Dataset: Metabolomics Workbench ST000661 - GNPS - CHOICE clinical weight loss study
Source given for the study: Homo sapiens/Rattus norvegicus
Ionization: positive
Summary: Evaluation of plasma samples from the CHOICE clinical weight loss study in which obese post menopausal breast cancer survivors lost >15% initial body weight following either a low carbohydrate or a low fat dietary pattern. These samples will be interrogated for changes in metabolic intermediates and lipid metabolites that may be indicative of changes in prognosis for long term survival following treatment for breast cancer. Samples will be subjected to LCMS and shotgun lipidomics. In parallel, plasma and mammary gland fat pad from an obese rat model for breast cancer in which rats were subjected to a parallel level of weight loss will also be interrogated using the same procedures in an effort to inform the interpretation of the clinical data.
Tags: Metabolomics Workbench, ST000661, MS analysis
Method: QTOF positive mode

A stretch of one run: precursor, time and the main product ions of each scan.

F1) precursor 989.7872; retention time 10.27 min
904.7470 ; intensité 100 / 929.7318 ; intensité 6 / 931.8216 ; intensité 4 / 903.7435 ; intensité 4 / 929.7657 ; intensité 3 / 355.0719 ; intensité 3
371.1094 ; intensité 3 / 877.7390 ; intensité 2 / 59.0653 ; intensité 2

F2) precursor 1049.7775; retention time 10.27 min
1049.7743 ; intensité 100 / 195.0365 ; intensité 47 / 904.7441 ; intensité 5 / 903.7565 ; intensité 4 / 116.9682 ; intensité 4 / 701.5441 ; intensité 3
702.5419 ; intensité 3 / 903.7236 ; intensité 2 / 903.7394 ; intensité 1 / 389.3123 ; intensité 1

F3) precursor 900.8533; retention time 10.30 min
601.5142 ; intensité 100 / 603.5276 ; intensité 89 / 883.7657 ; intensité 64 / 602.5220 ; intensité 57 / 600.5062 ; intensité 43 / 605.5408 ; intensité 24
599.4995 ; intensité 23 / 604.5373 ; intensité 21 / 627.5250 ; intensité 15 / 577.5116 ; intensité 15

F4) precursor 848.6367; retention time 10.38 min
575.5040 ; intensité 100 / 551.5038 ; intensité 52 / 549.4884 ; intensité 12 / 577.5181 ; intensité 9 / 603.5341 ; intensité 6 / 547.4720 ; intensité 3
263.2366 ; intensité 3

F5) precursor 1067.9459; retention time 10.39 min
1067.9485 ; intensité 100 / 184.0728 ; intensité 18 / 929.7599 ; intensité 12 / 783.6679 ; intensité 3 / 1064.5590 ; intensité 2 / 357.0727 ; intensité 2
431.0911 ; intensité 1 / 446.1216 ; intensité 1 / 445.1270 ; intensité 1 / 374.1046 ; intensité 1

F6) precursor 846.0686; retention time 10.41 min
264.2659 ; intensité 100 / 282.2767 ; intensité 30 / 547.4633 ; intensité 28 / 600.5062 ; intensité 23 / 548.4822 ; intensité 22 / 828.7124 ; intensité 20
828.7496 ; intensité 14 / 250.2542 ; intensité 10 / 221.0547 ; intensité 8 / 252.2642 ; intensité 7

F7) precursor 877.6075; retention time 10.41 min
578.5179 ; intensité 100 / 603.5251 ; intensité 96 / 577.5092 ; intensité 92 / 579.5242 ; intensité 75 / 576.5026 ; intensité 63 / 604.5289 ; intensité 59
602.5200 ; intensité 56 / 580.5277 ; intensité 44 / 860.7693 ; intensité 15 / 575.5017 ; intensité 12

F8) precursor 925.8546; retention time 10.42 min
604.5385 ; intensité 100 / 603.5353 ; intensité 58 / 908.7792 ; intensité 41 / 578.5223 ; intensité 38 / 624.5062 ; intensité 26 / 577.5190 ; intensité 24
628.5353 ; intensité 23 / 626.5217 ; intensité 18 / 623.5040 ; intensité 13 / 652.5384 ; intensité 12

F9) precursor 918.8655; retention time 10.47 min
918.8630 ; intensité 100 / 614.6199 ; intensité 15 / 264.2685 ; intensité 13 / 858.7115 ; intensité 2 / 900.7560 ; intensité 2 / 828.6608 ; intensité 1
392.3886 ; intensité 1 / 915.9712 ; intensité 1 / 915.9192 ; intensité 1

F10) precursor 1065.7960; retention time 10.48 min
1065.8107 ; intensité 100 / 195.0368 ; intensité 32 / 918.7833 ; intensité 24 / 918.7413 ; intensité 17 / 371.1117 ; intensité 14 / 907.7563 ; intensité 12
264.2688 ; intensité 12 / 369.3743 ; intensité 11 / 614.6122 ; intensité 8 / 369.3485 ; intensité 8

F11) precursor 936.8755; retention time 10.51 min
632.6351 ; intensité 100 / 936.8722 ; intensité 31 / 264.2692 ; intensité 16 / 614.6240 ; intensité 8 / 602.6225 ; intensité 3 / 918.8616 ; intensité 2
282.2802 ; intensité 2

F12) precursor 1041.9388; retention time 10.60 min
1041.9362 ; intensité 100 / 369.3517 ; intensité 28 / 883.7618 ; intensité 10 / 882.7650 ; intensité 7 / 673.5933 ; intensité 4 / 907.7703 ; intensité 3
287.2711 ; intensité 2 / 671.5728 ; intensité 2 / 615.5167 ; intensité 2 / 981.7578 ; intensité 2

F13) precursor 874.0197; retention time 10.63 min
576.5049 ; intensité 100 / 600.5040 ; intensité 66 / 575.5026 ; intensité 64 / 856.7499 ; intensité 48 / 599.4968 ; intensité 32 / 602.5247 ; intensité 19
574.4895 ; intensité 15 / 855.7517 ; intensité 13 / 573.4964 ; intensité 11 / 601.5223 ; intensité 8

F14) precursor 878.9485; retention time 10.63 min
605.5419 ; intensité 100 / 579.5267 ; intensité 96 / 604.5383 ; intensité 80 / 578.5225 ; intensité 78 / 577.5134 ; intensité 71 / 576.5065 ; intensité 47
581.5411 ; intensité 44 / 580.5377 ; intensité 42 / 603.5350 ; intensité 22 / 575.5026 ; intensité 13

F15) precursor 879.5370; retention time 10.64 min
605.5410 ; intensité 100 / 579.5252 ; intensité 84 / 578.5198 ; intensité 79 / 604.5372 ; intensité 67 / 577.5166 ; intensité 55 / 576.5018 ; intensité 39
580.5327 ; intensité 38 / 581.5410 ; intensité 35 / 606.5424 ; intensité 18 / 603.5331 ; intensité 12

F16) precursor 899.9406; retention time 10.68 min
602.5206 ; intensité 100 / 600.5071 ; intensité 58 / 601.5202 ; intensité 50 / 882.7622 ; intensité 41 / 599.5015 ; intensité 29 / 577.5229 ; intensité 6
578.5173 ; intensité 5 / 896.9721 ; intensité 4 / 604.5380 ; intensité 3 / 626.5311 ; intensité 3

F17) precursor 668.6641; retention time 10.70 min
370.3551 ; intensité 100 / 371.3585 ; intensité 70 / 369.3527 ; intensité 40 / 161.1331 ; intensité 3 / 135.1177 ; intensité 3 / 147.1184 ; intensité 3

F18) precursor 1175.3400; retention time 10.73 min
1175.3346 ; intensité 100 / 371.1013 ; intensité 25 / 355.0706 ; intensité 24 / 445.1188 ; intensité 17 / 429.0872 ; intensité 13 / 503.1080 ; intensité 8
341.0166 ; intensité 8 / 372.0993 ; intensité 6 / 281.0522 ; intensité 5 / 356.0724 ; intensité 5

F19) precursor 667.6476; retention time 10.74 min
370.3558 ; intensité 100 / 369.3519 ; intensité 66 / 161.1328 ; intensité 3 / 147.1171 ; intensité 3 / 135.1161 ; intensité 2

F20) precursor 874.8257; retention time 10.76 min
577.5193 ; intensité 100 / 575.5028 ; intensité 87 / 601.5190 ; intensité 84 / 857.7601 ; intensité 14 / 603.5332 ; intensité 7 / 723.6071 ; intensité 5
576.5056 ; intensité 5 / 563.5387 ; intensité 4 / 871.9990 ; intensité 3 / 839.7485 ; intensité 3

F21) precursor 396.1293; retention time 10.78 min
201.0403 ; intensité 100 / 215.1822 ; intensité 94 / 161.1347 ; intensité 65 / 189.1644 ; intensité 18 / 163.1470 ; intensité 16 / 149.1339 ; intensité 16
135.1195 ; intensité 15 / 131.0820 ; intensité 15

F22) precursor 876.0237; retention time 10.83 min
602.5232 ; intensité 100 / 576.5081 ; intensité 92 / 578.5234 ; intensité 86 / 601.5189 ; intensité 52 / 577.5195 ; intensité 51 / 575.5042 ; intensité 48
858.7698 ; intensité 22 / 604.5452 ; intensité 11 / 857.7124 ; intensité 5 / 593.5554 ; intensité 5

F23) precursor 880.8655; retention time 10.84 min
579.5308 ; intensité 100 / 607.5593 ; intensité 74 / 578.5222 ; intensité 48 / 606.5541 ; intensité 42 / 581.5415 ; intensité 42 / 580.5367 ; intensité 39
577.5201 ; intensité 20 / 605.5495 ; intensité 15 / 551.5016 ; intensité 2

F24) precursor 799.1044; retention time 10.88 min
411.0472 ; intensité 100 / 217.0182 ; intensité 56 / 605.0753 ; intensité 26 / 799.1061 ; intensité 11 / 587.0436 ; intensité 9 / 393.0391 ; intensité 8
781.0833 ; intensité 7 / 587.0790 ; intensité 2

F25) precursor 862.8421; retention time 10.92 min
563.5405 ; intensité 100 / 565.5552 ; intensité 25 / 603.5366 ; intensité 16 / 561.5249 ; intensité 12 / 845.7966 ; intensité 12 / 589.5557 ; intensité 9
577.5211 ; intensité 2 / 591.5716 ; intensité 2

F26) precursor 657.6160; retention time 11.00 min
657.6164 ; intensité 100 / 369.3534 ; intensité 23 / 592.3698 ; intensité 13 / 282.0155 ; intensité 12 / 289.2718 ; intensité 7 / 309.0460 ; intensité 6
370.3609 ; intensité 5 / 175.1484 ; intensité 5 / 243.2139 ; intensité 3 / 281.0191 ; intensité 2

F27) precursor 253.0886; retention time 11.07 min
195.0360 ; intensité 100 / 116.9687 ; intensité 87 / 59.0644 ; intensité 45 / 253.0882 ; intensité 9 / 134.9782 ; intensité 7 / 114.9535 ; intensité 4
152.9906 ; intensité 3 / 88.9382 ; intensité 3

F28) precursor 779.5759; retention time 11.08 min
779.5837 ; intensité 100 / 744.6290 ; intensité 19 / 430.3841 ; intensité 9 / 474.3327 ; intensité 6 / 222.0463 ; intensité 5 / 726.6207 ; intensité 4
743.4601 ; intensité 4 / 445.3622 ; intensité 3 / 738.5875 ; intensité 3 / 429.3773 ; intensité 3

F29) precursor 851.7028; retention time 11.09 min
851.7090 ; intensité 100 / 578.5218 ; intensité 33 / 577.5161 ; intensité 16 / 552.5051 ; intensité 12 / 551.5022 ; intensité 6 / 576.6953 ; intensité 1
549.4902 ; intensité 1 / 816.6656 ; intensité 1 / 550.4908 ; intensité 1 / 623.5075 ; intensité 1

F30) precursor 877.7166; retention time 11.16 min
877.7286 ; intensité 100 / 578.5247 ; intensité 11 / 604.5399 ; intensité 8 / 577.5162 ; intensité 5 / 603.5397 ; intensité 4 / 580.5410 ; intensité 1
576.5060 ; intensité 1 / 575.4964 ; intensité 1 / 597.4926 ; intensité 1 / 874.9451 ; intensité 1

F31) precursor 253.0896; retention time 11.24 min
195.0354 ; intensité 100 / 116.9683 ; intensité 85 / 59.0642 ; intensité 46 / 253.0881 ; intensité 10 / 134.9791 ; intensité 7 / 114.9517 ; intensité 4
152.9879 ; intensité 3 / 88.9380 ; intensité 3

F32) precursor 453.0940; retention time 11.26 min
259.0634 ; intensité 100 / 453.0941 ; intensité 39 / 217.0172 ; intensité 33

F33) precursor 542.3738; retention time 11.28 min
507.3363 ; intensité 100 / 225.0029 ; intensité 73 / 253.0372 ; intensité 35 / 222.9886 ; intensité 19 / 235.0237 ; intensité 19 / 348.2184 ; intensité 10
229.0057 ; intensité 8 / 495.3026 ; intensité 8 / 477.2839 ; intensité 7 / 235.0380 ; intensité 3

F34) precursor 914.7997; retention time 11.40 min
914.7971 ; intensité 100 / 486.4293 ; intensité 19 / 165.0911 ; intensité 11 / 429.3728 ; intensité 7 / 829.7208 ; intensité 1 / 601.5237 ; intensité 1
615.5397 ; intensité 1 / 832.5822 ; intensité 1 / 617.5514 ; intensité 1 / 485.4224 ; intensité 1

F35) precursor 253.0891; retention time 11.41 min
195.0360 ; intensité 100 / 116.9685 ; intensité 83 / 59.0642 ; intensité 45 / 253.0881 ; intensité 9 / 134.9794 ; intensité 7 / 152.9883 ; intensité 4
114.9530 ; intensité 3 / 88.9382 ; intensité 3

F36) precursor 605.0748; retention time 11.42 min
217.0180 ; intensité 100 / 411.0453 ; intensité 76 / 605.0684 ; intensité 12 / 587.0474 ; intensité 4

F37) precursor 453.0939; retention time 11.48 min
259.0645 ; intensité 100 / 217.0174 ; intensité 34 / 453.0935 ; intensité 31

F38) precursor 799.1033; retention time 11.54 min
411.0470 ; intensité 100 / 217.0177 ; intensité 53 / 605.0754 ; intensité 32 / 799.1032 ; intensité 15 / 587.0601 ; intensité 7 / 393.0373 ; intensité 3
781.0861 ; intensité 2

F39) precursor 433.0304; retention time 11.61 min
238.9995 ; intensité 100 / 433.0297 ; intensité 31 / 217.0183 ; intensité 11 / 239.0893 ; intensité 5 / 195.0365 ; intensité 4 / 238.0861 ; intensité 4
116.9696 ; intensité 2 / 312.9363 ; intensité 2 / 237.0794 ; intensité 2

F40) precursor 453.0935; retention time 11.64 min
259.0648 ; intensité 100 / 217.0181 ; intensité 34 / 453.0934 ; intensité 33

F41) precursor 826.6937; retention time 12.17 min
826.6967 ; intensité 100 / 553.5103 ; intensité 27 / 552.5054 ; intensité 22 / 551.5026 ; intensité 6 / 808.5867 ; intensité 1

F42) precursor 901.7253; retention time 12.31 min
901.7256 ; intensité 100 / 602.5217 ; intensité 78 / 604.5372 ; intensité 45 / 601.5189 ; intensité 40 / 603.5333 ; intensité 25 / 884.7792 ; intensité 18
600.5058 ; intensité 6 / 621.4858 ; intensité 4 / 599.5043 ; intensité 4 / 866.7667 ; intensité 2

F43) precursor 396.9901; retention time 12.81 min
396.9898 ; intensité 100 / 314.9865 ; intensité 91 / 239.0007 ; intensité 12 / 217.0182 ; intensité 6 / 336.9823 ; intensité 5 / 332.9937 ; intensité 5
203.0701 ; intensité 3 / 128.9521 ; intensité 3 / 202.0507 ; intensité 3 / 227.0606 ; intensité 3

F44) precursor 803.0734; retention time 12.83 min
393.0358 ; intensité 100 / 803.0674 ; intensité 61 / 609.0461 ; intensité 38 / 377.0605 ; intensité 4 / 217.0176 ; intensité 3

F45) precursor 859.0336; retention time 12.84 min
665.0040 ; intensité 100 / 859.0318 ; intensité 42 / 448.9958 ; intensité 11

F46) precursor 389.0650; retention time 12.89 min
195.0367 ; intensité 100 / 116.9689 ; intensité 32 / 371.0550 ; intensité 16 / 134.9790 ; intensité 6 / 389.0651 ; intensité 6 / 152.9893 ; intensité 3

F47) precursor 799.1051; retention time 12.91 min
411.0461 ; intensité 100 / 587.0523 ; intensité 52 / 217.0181 ; intensité 52 / 605.0730 ; intensité 35 / 781.0818 ; intensité 25 / 799.1021 ; intensité 16
393.0355 ; intensité 3

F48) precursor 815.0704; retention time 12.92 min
603.0290 ; intensité 100 / 621.0391 ; intensité 99 / 797.0586 ; intensité 66 / 427.0123 ; intensité 54 / 815.0645 ; intensité 42 / 324.9081 ; intensité 5
445.0242 ; intensité 4 / 411.0359 ; intensité 3 / 518.9410 ; intensité 2 / 340.8971 ; intensité 2

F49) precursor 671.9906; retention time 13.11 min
441.9867 ; intensité 100 / 618.0036 ; intensité 72 / 636.0151 ; intensité 41 / 671.9907 ; intensité 34 / 477.9632 ; intensité 17 / 339.8837 ; intensité 7
195.0360 ; intensité 6 / 371.8697 ; intensité 3 / 575.9534 ; intensité 2

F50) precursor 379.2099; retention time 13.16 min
149.0235 ; intensité 100 / 214.9538 ; intensité 52 / 379.2093 ; intensité 52 / 195.0347 ; intensité 46 / 318.9770 ; intensité 15 / 154.9318 ; intensité 11
319.0111 ; intensité 11 / 101.0610 ; intensité 10 / 116.9691 ; intensité 10 / 257.0033 ; intensité 10

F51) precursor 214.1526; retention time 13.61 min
214.1553 ; intensité 100 / 197.1278 ; intensité 100 / 155.0809 ; intensité 49 / 113.0353 ; intensité 44 / 127.0862 ; intensité 41 / 85.0412 ; intensité 15
172.1067 ; intensité 9 / 172.1427 ; intensité 6 / 131.0799 ; intensité 4 / 70.0673 ; intensité 3
